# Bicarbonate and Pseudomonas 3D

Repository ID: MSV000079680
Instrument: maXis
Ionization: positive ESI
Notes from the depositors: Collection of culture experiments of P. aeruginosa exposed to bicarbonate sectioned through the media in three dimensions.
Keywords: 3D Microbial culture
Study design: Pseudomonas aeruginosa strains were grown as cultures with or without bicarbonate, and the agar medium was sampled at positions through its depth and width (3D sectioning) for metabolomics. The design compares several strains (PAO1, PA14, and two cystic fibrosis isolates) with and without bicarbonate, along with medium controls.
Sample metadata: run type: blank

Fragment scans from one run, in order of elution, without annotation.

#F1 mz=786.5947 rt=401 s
strong (>30%): 184.074
medium (5-30%): 605.549 603.528 600.501 571.667 394.222 389.198 215.142 185.076 133.098

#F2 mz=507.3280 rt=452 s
strong (>30%): 507.329
medium (5-30%): 421.227 396.174 387.255 364.261 354.146 305.256 260.208 140.067 109.112

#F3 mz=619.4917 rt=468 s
strong (>30%): 321.240
medium (5-30%): 379.235 345.241 337.230 336.264 322.241 319.220 307.877 184.078 183.103

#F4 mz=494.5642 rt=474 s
strong (>30%): 494.565
medium (5-30%): 339.808 239.204 228.141 219.060 194.164 107.049 98.076 97.104 86.059

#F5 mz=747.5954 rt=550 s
strong (>30%): 184.073
medium (5-30%): 606.549 605.548 603.525 185.078
weak (<5%): 747.605 607.555 604.539 267.267 95.084

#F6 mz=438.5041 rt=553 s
strong (>30%): 438.504
medium (5-30%): 276.164 241.272 215.139 174.988 164.095 163.015 159.127 116.050 91.051

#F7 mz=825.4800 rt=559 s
strong (>30%): 305.981 184.073
medium (5-30%): 825.479 822.582 808.650 725.552 707.544 306.980 288.973 263.273

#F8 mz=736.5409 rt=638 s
strong (>30%): 184.073
medium (5-30%): 734.515 699.488 663.446 600.510 598.471 575.499 496.277 185.101 185.077

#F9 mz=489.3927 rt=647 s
strong (>30%): 489.390 441.362 401.347 390.348 267.236 267.194 178.142 148.113 118.083 109.099

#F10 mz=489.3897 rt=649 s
strong (>30%): 487.495 487.420 486.503 280.133 270.244 223.206 207.124 125.060 101.068 79.054

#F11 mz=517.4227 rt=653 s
strong (>30%): 517.417 515.536 515.396 514.536 289.214 235.050 141.093 134.104 121.063 111.116

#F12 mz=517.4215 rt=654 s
strong (>30%): 517.422 515.450 515.355 473.427 375.400 151.110 124.080 121.096 111.083 105.065

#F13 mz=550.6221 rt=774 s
strong (>30%): 550.622 282.313
medium (5-30%): 535.512 363.335 323.351 254.282 203.129 154.126 120.078 64.995

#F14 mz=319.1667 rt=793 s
strong (>30%): 319.168
medium (5-30%): 278.138 259.135 237.110 232.149 217.135 213.111 212.107 205.157 136.084
